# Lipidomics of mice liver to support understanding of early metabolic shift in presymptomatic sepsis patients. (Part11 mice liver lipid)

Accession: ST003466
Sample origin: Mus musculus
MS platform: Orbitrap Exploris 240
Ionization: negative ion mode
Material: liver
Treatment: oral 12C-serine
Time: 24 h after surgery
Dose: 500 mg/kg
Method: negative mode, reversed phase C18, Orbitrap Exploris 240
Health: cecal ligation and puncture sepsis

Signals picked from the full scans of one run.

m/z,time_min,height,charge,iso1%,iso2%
208.977,1.92,1.0e5,-,-,-
229.874,1.92,9.8e4,-,-,-
221.842,1.94,2.4e5,-,-,-
577.085,1.96,1.9e5,-,-,-
684.006,1.98,1.7e5,-,-,-
685.004,1.98,1.7e5,-,-,-
594.377,1.98,1.6e5,-,-,-
693.034,1.98,1.5e5,-,-,-
695.976,1.98,1.4e5,-,-,-
720.011,1.99,3.6e5,-,-,-
623.109,1.99,3.3e5,1,33,86
1141.239,1.99,3.3e5,1,105,82
695.109,1.99,3.1e5,1,66,37
667.115,1.99,2.9e5,1,31,-
721.011,1.99,2.7e5,-,-,-
719.091,1.99,2.7e5,1,70,31
722.009,1.99,2.6e5,1,65,34
1124.189,1.99,2.2e5,-,-,-
1163.160,1.99,1.9e5,-,-,-
683.005,1.99,1.9e5,-,-,-
1161.165,1.99,1.6e5,-,-,-
697.973,1.99,1.5e5,1,61,-
686.004,1.99,1.4e5,-,-,-
707.018,1.99,1.3e5,1,41,85
658.004,1.99,1.3e5,-,-,-
664.059,1.99,1.3e5,-,-,-
694.113,1.99,1.2e5,-,-,-
632.255,1.99,1.2e5,-,-,-
646.260,1.99,1.1e5,-,-,-
607.136,1.99,1.1e5,-,-,-
808.211,1.99,1.1e5,-,-,-
892.166,1.99,1.1e5,-,-,-
668.226,1.99,8.4e4,-,-,-
762.057,1.99,8.3e4,-,-,-
736.213,1.99,7.9e4,-,-,-
824.178,1.99,7.2e4,-,-,-
581.140,2.00,3.9e5,1,43,30
616.284,2.00,3.6e5,1,21,-
1125.188,2.00,3.0e5,1,106,45
961.626,2.00,2.8e5,1,46,-
694.221,2.00,2.7e5,-,-,-
538.268,2.00,2.2e5,-,-,-
746.241,2.00,2.2e5,1,31,-
314.078,2.00,2.1e5,-,-,-
762.209,2.00,2.0e5,-,-,-
240.059,2.00,2.0e5,-,-,-
201.071,2.00,2.0e5,-,-,-
203.074,2.00,1.8e5,-,-,-
743.133,2.00,1.6e5,1,38,-
730.039,2.00,1.6e5,-,-,-
224.028,2.00,1.5e5,-,-,-
564.271,2.00,1.5e5,-,-,-
241.057,2.00,1.5e5,-,-,-
315.075,2.00,1.4e5,-,-,-
668.033,2.00,1.4e5,-,-,-
983.609,2.00,1.4e5,-,-,-
297.047,2.00,1.4e5,-,-,-
225.025,2.00,1.3e5,-,-,-
694.035,2.00,1.1e5,-,-,-
664.266,2.00,1.0e5,-,-,-
600.262,2.00,9.4e4,-,-,-
662.228,2.00,9.3e4,-,-,-
625.232,2.00,9.1e4,-,-,-
561.131,2.00,9.0e4,-,-,-
684.270,2.00,8.9e4,-,-,-
1045.578,2.00,8.9e4,-,-,-
568.283,2.00,8.7e4,-,-,-
740.224,2.00,8.1e4,-,-,-
665.155,2.00,8.1e4,-,-,-
666.118,2.00,7.2e4,-,-,-
933.337,2.01,2.2e5,1,86,56
578.277,2.01,2.0e5,-,-,-
457.190,2.01,1.2e5,-,-,-
600.236,2.01,1.1e5,-,-,-
565.284,2.01,1.0e5,-,-,-
726.237,2.01,1.0e5,-,-,-
498.103,2.01,8.5e4,-,-,-
594.289,2.01,8.4e4,-,-,-
492.069,2.01,7.5e4,-,-,-
227.493,2.01,7.1e4,-,-,-
290.934,2.01,6.8e4,-,-,-
489.207,2.03,3.1e5,1,34,-
539.190,2.03,3.0e5,1,26,-
427.158,2.03,2.1e5,-,-,-
456.161,2.03,1.7e5,-,-,-
490.072,2.03,1.4e5,-,-,-
461.212,2.03,1.4e5,-,-,-
889.370,2.03,1.0e5,1,87,-
428.163,2.03,9.9e4,-,-,-
283.243,2.03,9.5e4,-,-,-
446.132,2.03,8.5e4,-,-,-
445.238,2.04,3.9e5,-,-,-
417.244,2.04,1.4e5,-,-,-
464.163,2.04,1.4e5,-,-,-
477.140,2.04,7.8e4,-,-,-
490.111,2.05,1.2e5,-,-,-
506.325,2.07,2.2e5,1,26,-
207.837,2.07,1.4e5,-,-,-
232.764,2.09,7.9e4,-,-,-
457.135,2.13,2.4e5,-,-,-
